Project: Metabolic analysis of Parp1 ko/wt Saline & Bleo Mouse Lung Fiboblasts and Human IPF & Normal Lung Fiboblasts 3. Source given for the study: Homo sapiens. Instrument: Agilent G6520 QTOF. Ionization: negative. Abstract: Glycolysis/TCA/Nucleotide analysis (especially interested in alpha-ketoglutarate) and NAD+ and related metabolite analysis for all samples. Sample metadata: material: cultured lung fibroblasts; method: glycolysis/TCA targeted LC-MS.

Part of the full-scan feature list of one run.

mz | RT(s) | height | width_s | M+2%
151.043 | 464 | 1.1e3 | 50 | -
1006.976 | 464 | 6.5e2 | 37 | -
1034.991 | 465 | 7.1e2 | 36 | -
420.111 | 466 | 6.7e2 | 18 | -
121.031 | 467 | 1.4e3 | 13 | -
242.171 | 467 | 6.9e2 | 8 | -
138.019 | 468 | 6.2e2 | 41 | -
469.366 | 468 | 6.1e2 | 13 | -
241.214 | 469 | 1.6e3 | 11 | -
154.946 | 469 | 1.3e3 | 116 | -
185.152 | 469 | 8.5e2 | 56 | -
203.085 | 470 | 9.2e2 | 11 | -
263.056 | 470 | 8.2e2 | 14 | -
242.174 | 471 | 8.6e2 | 9 | -
1153.714 | 471 | 6.2e2 | 22 | -
286.100 | 471 | 5.9e2 | 31 | -
183.005 | 472 | 1.0e3 | 49 | -
177.041 | 472 | 7.7e2 | 13 | -
593.976 | 472 | 6.5e2 | 82 | -
994.020 | 472 | 5.9e2 | 7 | -
92.927 | 474 | 6.1e2 | 41 | -
262.061 | 475 | 6.3e2 | 20 | -
1181.178 | 476 | 7.2e2 | 12 | -
165.072 | 476 | 6.2e2 | 7 | -
236.166 | 476 | 6.1e2 | 9 | -
715.971 | 477 | 1.4e3 | 68 | -
185.115 | 477 | 7.5e2 | 31 | -
279.230 | 477 | 7.1e2 | 43 | -
349.199 | 477 | 6.6e2 | 13 | -
187.098 | 477 | 6.4e2 | 6 | -
1010.025 | 477 | 6.3e2 | 31 | -
1152.709 | 478 | 1.3e3 | 21 | -
796.024 | 478 | 8.5e2 | 23 | -
579.387 | 478 | 8.3e2 | 16 | -
379.248 | 479 | 1.7e3 | 14 | -
310.111 | 479 | 7.2e2 | 10 | -
351.032 | 480 | 1.2e3 | 15 | -
361.083 | 480 | 9.4e2 | 13 | -
331.190 | 480 | 8.7e2 | 13 | -
230.138 | 480 | 7.2e2 | 9 | -
305.021 | 481 | 1.0e3 | 44 | -
121.035 | 481 | 9.9e2 | 10 | -
415.223 | 481 | 8.2e2 | 8 | -
159.102 | 481 | 7.4e2 | 21 | -
586.330 | 481 | 7.1e2 | 13 | -
144.109 | 481 | 6.6e2 | 21 | -
616.233 | 482 | 1.4e3 | 12 | -
357.926 | 482 | 8.3e2 | 7 | -
228.126 | 482 | 7.9e2 | 6 | -
203.082 | 482 | 7.6e2 | 18 | -
347.082 | 482 | 7.0e2 | 10 | -
381.039 | 482 | 6.6e2 | 9 | -
199.131 | 483 | 7.6e2 | 16 | -
346.088 | 484 | 1.5e3 | 18 | -
233.093 | 484 | 1.1e3 | 12 | -
199.168 | 484 | 8.4e2 | 20 | -
225.081 | 484 | 7.7e2 | 9 | -
664.418 | 485 | 1.2e3 | 14 | -
158.082 | 485 | 8.1e2 | 13 | -
617.252 | 485 | 6.5e2 | 4 | -
984.998 | 485 | 6.3e2 | 13 | -
152.929 | 486 | 6.9e2 | 15 | -
230.141 | 487 | 8.7e2 | 6 | -
884.005 | 487 | 8.3e2 | 167 | -
731.944 | 487 | 6.2e2 | 9 | -
386.102 | 488 | 1.1e3 | 9 | -
150.933 | 488 | 7.6e2 | 30 | -
365.069 | 488 | 7.0e2 | 16 | -
583.849 | 488 | 6.9e2 | 9 | -
152.933 | 488 | 6.5e2 | 48 | -
310.117 | 488 | 6.2e2 | 11 | -
345.009 | 488 | 6.0e2 | 9 | -
392.185 | 489 | 7.0e2 | 7 | -
305.244 | 489 | 6.1e2 | 10 | -
617.269 | 490 | 1.1e3 | 5 | -
333.092 | 491 | 1.4e3 | 15 | -
659.333 | 491 | 7.8e2 | 13 | -
862.559 | 492 | 8.7e2 | 16 | -
279.234 | 492 | 8.6e2 | 13 | -
353.118 | 492 | 8.4e2 | 12 | -
557.305 | 492 | 7.7e2 | 12 | -
390.193 | 492 | 7.3e2 | 17 | -
222.131 | 492 | 5.8e2 | 29 | -
864.572 | 493 | 9.2e2 | 16 | -
353.125 | 493 | 7.4e2 | 13 | -
1005.009 | 493 | 5.8e2 | 35 | -
183.005 | 494 | 8.7e2 | 25 | -
177.040 | 494 | 8.4e2 | 40 | -
271.084 | 494 | 7.2e2 | 16 | -
209.075 | 494 | 6.0e2 | 8 | -
181.005 | 494 | 5.9e2 | 12 | -
187.061 | 495 | 1.7e3 | 14 | -
271.201 | 495 | 9.1e2 | 10 | -
233.111 | 495 | 8.9e2 | 12 | -
189.123 | 495 | 6.5e2 | 10 | -
185.117 | 496 | 1.2e3 | 24 | -
824.566 | 496 | 1.1e3 | 16 | -
603.957 | 496 | 8.5e2 | 54 | -
821.548 | 496 | 7.7e2 | 15 | -
1046.008 | 496 | 7.5e2 | 78 | -
334.210 | 497 | 7.1e2 | 13 | -
281.248 | 498 | 1.6e3 | 107 | -
242.080 | 498 | 9.3e2 | 25 | -
1034.992 | 498 | 6.6e2 | 14 | -
866.588 | 498 | 5.9e2 | 21 | -
820.543 | 499 | 1.7e3 | 15 | -
349.201 | 500 | 1.7e3 | 15 | -
215.162 | 500 | 7.8e2 | 22 | -
792.521 | 500 | 7.7e2 | 16 | -
173.116 | 501 | 9.8e2 | 7 | -
815.554 | 501 | 9.6e2 | 21 | -
239.075 | 501 | 8.8e2 | 19 | -
209.072 | 501 | 7.3e2 | 7 | -
225.082 | 501 | 7.2e2 | 16 | -
305.249 | 501 | 6.9e2 | 12 | -
185.013 | 501 | 6.8e2 | 11 | -
269.249 | 501 | 6.1e2 | 8 | -
832.514 | 502 | 1.6e3 | 15 | -
357.931 | 502 | 1.2e3 | 20 | -
347.010 | 502 | 9.6e2 | 29 | -
796.019 | 502 | 8.4e2 | 39 | -
305.024 | 502 | 8.2e2 | 9 | -
223.019 | 502 | 7.8e2 | 14 | -
113.021 | 502 | 7.4e2 | 87 | -
197.067 | 502 | 6.0e2 | 9 | -
1006.973 | 502 | 5.9e2 | 26 | -
253.217 | 503 | 1.6e3 | 76 | -
116.075 | 503 | 9.2e2 | 11 | -
999.015 | 503 | 8.8e2 | 27 | -
165.981 | 503 | 8.5e2 | 5 | -
768.517 | 503 | 8.1e2 | 14 | -
935.965 | 503 | 7.7e2 | 7 | -
174.059 | 503 | 6.4e2 | 4 | -
975.998 | 503 | 5.8e2 | 7 | -
253.214 | 504 | 1.4e3 | 13 | -
384.247 | 504 | 8.3e2 | 17 | -
806.506 | 504 | 7.1e2 | 8 | -
303.234 | 504 | 7.0e2 | 11 | -
825.562 | 504 | 6.3e2 | 12 | -
235.180 | 505 | 1.3e3 | 17 | -
968.999 | 505 | 6.3e2 | 29 | -
139.984 | 506 | 7.9e2 | 7 | -
263.046 | 506 | 7.3e2 | 9 | -
994.029 | 506 | 6.1e2 | 63 | -
174.988 | 507 | 8.7e2 | 6 | -
421.218 | 507 | 6.7e2 | 18 | -
123.044 | 507 | 6.5e2 | 7 | -
676.887 | 508 | 9.1e2 | 17 | -
170.081 | 508 | 8.6e2 | 10 | -
329.187 | 508 | 7.9e2 | 6 | -
199.167 | 508 | 7.9e2 | 23 | -
268.078 | 508 | 6.0e2 | 10 | -
164.034 | 509 | 9.7e2 | 19 | -
279.230 | 509 | 7.7e2 | 12 | -
419.220 | 510 | 1.4e3 | 13 | -
116.971 | 511 | 1.4e3 | 85 | -
798.534 | 511 | 7.9e2 | 13 | -
1176.244 | 511 | 6.1e2 | 9 | -
271.088 | 512 | 9.3e2 | 10 | -
165.976 | 512 | 7.1e2 | 12 | -
883.999 | 512 | 6.4e2 | 18 | -
677.389 | 512 | 6.1e2 | 26 | -
301.160 | 513 | 1.0e3 | 12 | -
387.015 | 513 | 6.5e2 | 12 | -
187.129 | 514 | 9.6e2 | 8 | -
850.557 | 514 | 7.3e2 | 19 | -
142.019 | 514 | 5.9e2 | 24 | -
164.071 | 515 | 9.8e2 | 21 | -
848.540 | 516 | 8.6e2 | 17 | -
286.103 | 516 | 6.4e2 | 30 | -
147.064 | 516 | 6.3e2 | 12 | -
305.021 | 517 | 1.2e3 | 11 | -
759.498 | 517 | 1.1e3 | 18 | -
1036.064 | 517 | 7.3e2 | 24 | -
269.242 | 517 | 7.0e2 | 9 | -
244.181 | 517 | 6.9e2 | 15 | -
143.071 | 517 | 6.4e2 | 7 | -
772.521 | 518 | 8.8e2 | 9 | -
1034.990 | 518 | 6.6e2 | 158 | -
280.149 | 519 | 8.2e2 | 15 | -
316.111 | 519 | 7.3e2 | 10 | -
286.099 | 519 | 6.4e2 | 16 | -
171.063 | 519 | 6.2e2 | 10 | -
284.267 | 520 | 1.7e3 | 113 | -
746.515 | 520 | 1.3e3 | 22 | -
775.535 | 520 | 1.0e3 | 30 | -
785.979 | 521 | 1.1e3 | 3 | -
177.043 | 521 | 7.4e2 | 15 | -
718.501 | 521 | 7.1e2 | 13 | -
171.100 | 522 | 1.4e3 | 34 | -
357.932 | 522 | 8.0e2 | 39 | -
271.081 | 522 | 6.1e2 | 8 | -
603.954 | 522 | 5.9e2 | 10 | -
223.020 | 523 | 6.5e2 | 8 | -
174.991 | 524 | 9.8e2 | 39 | -
732.481 | 525 | 1.7e3 | 17 | -
235.178 | 525 | 8.8e2 | 17 | -
514.283 | 525 | 7.1e2 | 12 | -
311.167 | 526 | 1.4e3 | 53 | -
268.077 | 526 | 1.1e3 | 30 | -
